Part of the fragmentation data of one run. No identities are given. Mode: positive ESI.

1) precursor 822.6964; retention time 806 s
| m/z | rel. int. |
|---|---|
| 122.0967 | 100 |
| 701.6191 | 59 |
| 665.5956 | 46 |
| 822.7001 | 34 |
| 384.3245 | 24 |
| 158.1558 | 11 |
| 665.5580 | 10 |
| 401.3520 | 9 |
| 669.6034 | 8 |
| 683.6190 | 7 |
| 679.5596 | 6 |
| 401.3649 | 6 |
| 401.3326 | 6 |
| 759.4991 | 5 |
| 413.2799 | 5 |
| 387.3298 | 5 |
| 683.5955 | 5 |
| 668.6042 | 5 |
| 142.1568 | 5 |
| 666.5860 | 5 |
| 563.5071 | 4 |
| 551.5080 | 4 |
| 551.5312 | 4 |
| 498.2048 | 4 |
| 805.5782 | 3 |
| 685.6115 | 3 |
| 668.6498 | 3 |

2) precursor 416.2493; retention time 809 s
| m/z | rel. int. |
|---|---|
| 60.0841 | 100 |
| 332.2950 | 88 |
| 89.0598 | 76 |
| 46.0667 | 11 |

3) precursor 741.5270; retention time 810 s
| m/z | rel. int. |
|---|---|
| 646.6353 | 100 |
| 682.6484 | 64 |
| 494.4982 | 24 |
| 381.3857 | 17 |
| 382.3837 | 15 |
| 664.6223 | 14 |
| 664.6488 | 10 |
| 645.6179 | 10 |
| 552.5052 | 7 |
| 365.3610 | 7 |
| 663.6389 | 7 |
| 512.5038 | 6 |
| 681.6370 | 5 |

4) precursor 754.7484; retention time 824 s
| m/z | rel. int. |
|---|---|
| 645.6307 | 100 |
| 681.6529 | 94 |
| 381.3823 | 33 |
| 663.6518 | 30 |
| 565.5233 | 11 |
| 663.6269 | 11 |
| 364.3560 | 8 |
| 515.2078 | 7 |
| 100.1126 | 5 |
| 74.0982 | 4 |
| 668.6124 | 3 |
| 664.6448 | 3 |

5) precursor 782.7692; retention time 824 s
| m/z | rel. int. |
|---|---|
| 724.6007 | 100 |
| 681.6368 | 49 |
| 102.1293 | 34 |
| 647.6430 | 31 |
| 645.6378 | 19 |
| 395.1795 | 16 |
| 683.6316 | 16 |
| 724.5558 | 15 |
| 723.6189 | 13 |
| 364.3577 | 12 |
| 509.4660 | 12 |
| 381.3936 | 12 |
| 645.5975 | 10 |
| 537.4901 | 10 |
| 523.4772 | 9 |
| 665.6002 | 9 |
| 665.6283 | 9 |
| 663.6310 | 9 |
| 551.5233 | 7 |
| 383.3893 | 5 |
| 665.5736 | 5 |
| 411.1472 | 4 |
| 118.1215 | 4 |
| 682.6440 | 4 |
| 509.4923 | 3 |

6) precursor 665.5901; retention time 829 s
| m/z | rel. int. |
|---|---|
| 647.6432 | 100 |
| 383.3984 | 23 |
| 381.3842 | 21 |
| 364.3557 | 6 |
| 384.3255 | 6 |
| 366.3722 | 6 |
| 100.1130 | 5 |
| 401.3490 | 3 |

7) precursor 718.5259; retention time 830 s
| m/z | rel. int. |
|---|---|
| 665.5951 | 100 |
| 701.6157 | 51 |
| 384.3260 | 42 |
| 401.3519 | 34 |
| 683.6050 | 22 |
| 355.2981 | 4 |

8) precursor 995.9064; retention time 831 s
| m/z | rel. int. |
|---|---|
| 995.8992 | 100 |
| 665.5917 | 96 |
| 384.3276 | 24 |
| 401.3460 | 21 |
| 695.6590 | 18 |
| 977.9103 | 9 |
| 401.3662 | 6 |
| 692.6205 | 4 |

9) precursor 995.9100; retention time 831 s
| m/z | rel. int. |
|---|---|
| 665.5973 | 100 |
| 995.9116 | 62 |
| 977.8838 | 32 |
| 384.3195 | 30 |
| 401.3550 | 16 |
| 683.6048 | 15 |
| 695.6448 | 11 |
| 978.8929 | 10 |
| 401.3322 | 8 |
| 693.6227 | 6 |
| 401.3750 | 3 |
| 384.3510 | 3 |

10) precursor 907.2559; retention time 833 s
| m/z | rel. int. |
|---|---|
| 907.2579 | 100 |
| 430.0850 | 34 |
| 355.0689 | 26 |
| 725.5906 | 24 |
| 723.6002 | 23 |
| 724.6019 | 21 |
| 356.0702 | 20 |
| 429.0780 | 19 |
| 890.4324 | 18 |
| 342.0152 | 16 |
| 341.0172 | 13 |
| 281.0479 | 12 |
| 221.0820 | 10 |
| 147.0656 | 8 |
| 207.0290 | 6 |
| 704.6353 | 5 |
| 504.0934 | 5 |
| 890.4080 | 5 |
| 503.1099 | 4 |
| 266.9963 | 4 |
| 822.3340 | 4 |
| 195.0387 | 3 |
| 771.3105 | 3 |
| 335.1177 | 3 |
| 429.0995 | 3 |
| 577.1293 | 3 |
| 73.0470 | 2 |
| 148.0658 | 2 |

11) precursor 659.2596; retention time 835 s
| m/z | rel. int. |
|---|---|
| 659.2600 | 100 |
| 642.5992 | 17 |
| 641.5891 | 13 |
| 359.3105 | 8 |
| 387.3432 | 5 |
| 386.3434 | 5 |
| 358.3084 | 4 |
| 403.3657 | 4 |
| 602.2280 | 4 |
| 529.1998 | 3 |
| 545.1763 | 3 |
| 640.5735 | 3 |
| 455.2463 | 3 |
| 376.3389 | 2 |
| 375.3410 | 2 |
| 641.6233 | 2 |
| 546.2017 | 2 |
| 545.2096 | 2 |
| 360.3141 | 2 |
| 573.2373 | 2 |
| 404.3561 | 2 |
| 401.3456 | 1 |
| 381.2801 | 1 |
| 533.2198 | 1 |
| 369.3013 | 1 |
| 105.0707 | 1 |
| 402.3452 | 1 |
| 642.4940 | 1 |

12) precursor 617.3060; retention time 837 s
| m/z | rel. int. |
|---|---|
| 617.2982 | 100 |
| 178.1191 | 3 |
| 600.4169 | 1 |
| 90.9787 | 1 |
| 133.0874 | 1 |

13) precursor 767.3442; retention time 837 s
| m/z | rel. int. |
|---|---|
| 767.3379 | 100 |
| 707.6034 | 100 |
| 395.1609 | 14 |
| 395.1926 | 6 |

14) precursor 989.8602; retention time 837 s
| m/z | rel. int. |
|---|---|
| 989.8522 | 100 |
| 723.6006 | 6 |
| 767.3287 | 3 |
| 723.5771 | 1 |

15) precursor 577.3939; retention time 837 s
| m/z | rel. int. |
|---|---|
| 577.3873 | 100 |
| 395.1939 | 6 |
| 560.2722 | 1 |

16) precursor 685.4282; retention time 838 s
| m/z | rel. int. |
|---|---|
| 667.6120 | 100 |
| 386.3415 | 47 |
| 384.3245 | 29 |
| 403.3684 | 19 |
| 401.3521 | 19 |
| 105.0704 | 6 |
| 355.2994 | 4 |
| 685.4295 | 3 |

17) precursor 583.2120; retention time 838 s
| m/z | rel. int. |
|---|---|
| 583.2090 | 100 |
| 515.1974 | 28 |
| 498.1975 | 26 |
| 413.1852 | 12 |
| 257.1455 | 6 |
| 353.1333 | 5 |
| 335.1264 | 5 |
| 121.0642 | 3 |
| 226.9465 | 1 |

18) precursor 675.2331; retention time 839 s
| m/z | rel. int. |
|---|---|
| 675.2343 | 100 |
| 640.5840 | 76 |
| 401.3510 | 15 |
| 385.3288 | 15 |
| 359.3224 | 14 |
| 658.6022 | 13 |
| 376.3346 | 13 |
| 358.3144 | 12 |
| 658.4929 | 7 |
| 356.2989 | 5 |
| 639.5644 | 5 |
| 402.3525 | 4 |
| 384.3289 | 4 |
| 657.5745 | 4 |
| 658.5775 | 3 |
| 639.5519 | 3 |
| 639.6127 | 3 |
| 335.1471 | 3 |

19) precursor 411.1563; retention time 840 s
| m/z | rel. int. |
|---|---|
| 353.1437 | 100 |
| 217.0204 | 39 |
| 80.9500 | 14 |

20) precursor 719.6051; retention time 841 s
| m/z | rel. int. |
|---|---|
| 666.5960 | 100 |
| 702.6156 | 56 |
| 719.6032 | 46 |
| 385.3267 | 30 |
| 402.3546 | 23 |
| 684.6036 | 23 |
| 384.3254 | 17 |
| 401.3508 | 15 |

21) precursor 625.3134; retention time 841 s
| m/z | rel. int. |
|---|---|
| 625.3094 | 100 |
| 557.2505 | 26 |
| 427.2114 | 8 |
| 557.2325 | 7 |

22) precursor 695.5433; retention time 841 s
| m/z | rel. int. |
|---|---|
| 695.5407 | 100 |
| 395.3956 | 7 |

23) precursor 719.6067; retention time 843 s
| m/z | rel. int. |
|---|---|
| 666.5974 | 100 |
| 702.6152 | 53 |
| 719.6024 | 50 |
| 385.3280 | 26 |
| 684.6100 | 25 |
| 402.3552 | 20 |
| 401.3499 | 14 |
| 384.3266 | 14 |

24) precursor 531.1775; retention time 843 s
| m/z | rel. int. |
|---|---|
| 531.1788 | 100 |
| 150.1283 | 3 |
| 86.1060 | 1 |

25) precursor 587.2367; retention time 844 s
| m/z | rel. int. |
|---|---|
| 587.2435 | 100 |
| 113.1144 | 6 |
| 107.0494 | 6 |
| 89.0637 | 6 |
| 207.1023 | 5 |
| 570.4365 | 4 |
| 133.0643 | 3 |
| 45.0376 | 2 |
| 134.0903 | 2 |
| 133.0912 | 2 |
| 335.1174 | 1 |
| 80.0510 | 1 |
| 177.1168 | 1 |

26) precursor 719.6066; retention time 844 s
| m/z | rel. int. |
|---|---|
| 666.5991 | 100 |
| 702.6210 | 46 |
| 719.6038 | 35 |
| 385.3299 | 28 |
| 402.3553 | 22 |
| 684.6066 | 21 |
| 401.3526 | 13 |
| 384.3264 | 12 |

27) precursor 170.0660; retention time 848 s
| m/z | rel. int. |
|---|---|
| 68.9840 | 100 |
| 86.9935 | 31 |
| 110.0099 | 14 |
| 66.0205 | 13 |
| 84.9633 | 6 |
| 96.9387 | 4 |
| 129.0385 | 4 |

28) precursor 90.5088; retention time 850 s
| m/z | rel. int. |
|---|---|
| 57.9357 | 100 |
| 83.9378 | 17 |
| 56.9661 | 9 |
| 41.0290 | 8 |
| 84.9441 | 4 |
| 40.0205 | 4 |
| 49.9891 | 3 |

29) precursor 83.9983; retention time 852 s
| m/z | rel. int. |
|---|---|
| 57.9360 | 100 |
| 42.0372 | 91 |
| 41.0416 | 27 |
| 43.0568 | 22 |
| 41.0301 | 13 |
| 55.9349 | 4 |
| 56.9685 | 4 |
| 40.0217 | 3 |
| 81.9355 | 3 |
| 40.0316 | 3 |

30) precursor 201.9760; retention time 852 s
| m/z | rel. int. |
|---|---|
| 114.9559 | 100 |
| 73.9309 | 44 |
| 97.9695 | 36 |
| 57.9362 | 27 |
| 101.9516 | 26 |
| 100.9317 | 25 |
| 160.9501 | 22 |
| 84.9602 | 22 |
| 98.9717 | 18 |
| 56.9448 | 18 |
| 127.8875 | 13 |
| 71.9540 | 10 |
| 142.9759 | 9 |
| 55.9358 | 8 |
| 99.9772 | 8 |
| 72.9388 | 6 |
| 118.9437 | 5 |
| 99.9363 | 4 |
| 71.9333 | 4 |
| 85.9664 | 4 |
| 141.9552 | 4 |
| 128.9548 | 4 |
| 117.0025 | 4 |
| 40.9741 | 4 |
| 160.9894 | 4 |

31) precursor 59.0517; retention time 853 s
| m/z | rel. int. |
|---|---|
| 43.0204 | 100 |
| 42.0124 | 11 |
| 44.0277 | 5 |
| 59.0490 | 4 |
| 41.0446 | 4 |

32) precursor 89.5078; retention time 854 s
| m/z | rel. int. |
|---|---|
| 81.9384 | 100 |
| 55.9362 | 31 |
| 72.9397 | 12 |
| 71.9304 | 5 |
| 68.9948 | 5 |
| 82.9403 | 4 |
| 82.9978 | 4 |

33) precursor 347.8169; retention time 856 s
| m/z | rel. int. |
|---|---|
| 257.8229 | 100 |
| 302.8188 | 92 |
| 156.8917 | 86 |
| 274.8253 | 76 |
| 172.8614 | 70 |
| 127.8882 | 62 |
| 199.8170 | 59 |
| 260.8097 | 56 |
| 128.8996 | 52 |
| 201.8311 | 49 |
| 84.9627 | 45 |
| 230.8883 | 42 |
| 213.8350 | 40 |
| 212.8205 | 34 |
| 202.8759 | 33 |
| 303.8250 | 24 |
| 145.8588 | 22 |
| 258.8245 | 22 |
| 258.8347 | 22 |
| 231.8009 | 21 |
| 216.9500 | 20 |
| 160.9945 | 12 |
| 246.8708 | 11 |
| 246.8535 | 7 |
| 216.8710 | 7 |
| 56.9667 | 3 |

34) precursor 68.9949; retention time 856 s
| m/z | rel. int. |
|---|---|
| 55.9358 | 100 |
| 41.0277 | 4 |

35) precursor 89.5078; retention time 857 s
| m/z | rel. int. |
|---|---|
| 81.9384 | 100 |
| 55.9363 | 29 |
| 72.9382 | 14 |
| 82.9959 | 5 |

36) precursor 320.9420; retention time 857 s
| m/z | rel. int. |
|---|---|
| 220.8661 | 100 |
| 202.8964 | 85 |
| 264.8912 | 71 |
| 84.9591 | 62 |
| 172.8629 | 45 |
| 220.8583 | 42 |
| 238.8321 | 35 |
| 202.8719 | 32 |
| 156.8892 | 30 |
| 145.8578 | 29 |
| 72.9371 | 28 |
| 203.8649 | 21 |
| 203.9019 | 19 |
| 113.8688 | 14 |
| 129.8636 | 14 |
| 128.8996 | 14 |
| 127.8882 | 14 |
| 112.8955 | 13 |
| 164.8276 | 12 |
| 86.9543 | 11 |
| 127.8630 | 10 |
| 88.9551 | 8 |
| 174.8693 | 8 |
| 174.8590 | 6 |
| 97.9932 | 6 |
| 203.8770 | 4 |
| 128.8748 | 3 |

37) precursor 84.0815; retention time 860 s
| m/z | rel. int. |
|---|---|
| 42.0376 | 100 |
| 41.0425 | 33 |
| 57.9367 | 18 |
| 43.0572 | 15 |

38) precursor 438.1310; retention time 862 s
| m/z | rel. int. |
|---|---|
| 248.9502 | 100 |
| 379.0837 | 90 |
| 235.0033 | 89 |
| 438.1321 | 62 |
| 221.9605 | 58 |
| 204.9632 | 53 |
| 292.0775 | 36 |
| 331.8360 | 35 |
| 306.0951 | 29 |
| 149.0245 | 25 |
| 266.9555 | 21 |
| 193.9610 | 17 |
| 105.0343 | 15 |
| 84.9598 | 13 |
| 191.0190 | 13 |
| 322.0139 | 13 |
| 297.8984 | 12 |
| 278.0198 | 12 |
| 205.8656 | 10 |
| 100.9343 | 10 |
| 303.8259 | 8 |
| 107.9658 | 7 |
| 233.9932 | 7 |
| 206.0364 | 7 |
| 192.8590 | 7 |
| 160.9710 | 6 |
| 392.8318 | 5 |
| 41.0398 | 5 |

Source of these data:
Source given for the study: unidentified soil organisms
Mass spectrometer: TripleTOF 5600
Sample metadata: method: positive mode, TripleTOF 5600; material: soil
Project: Nitrogen deposition soil samples
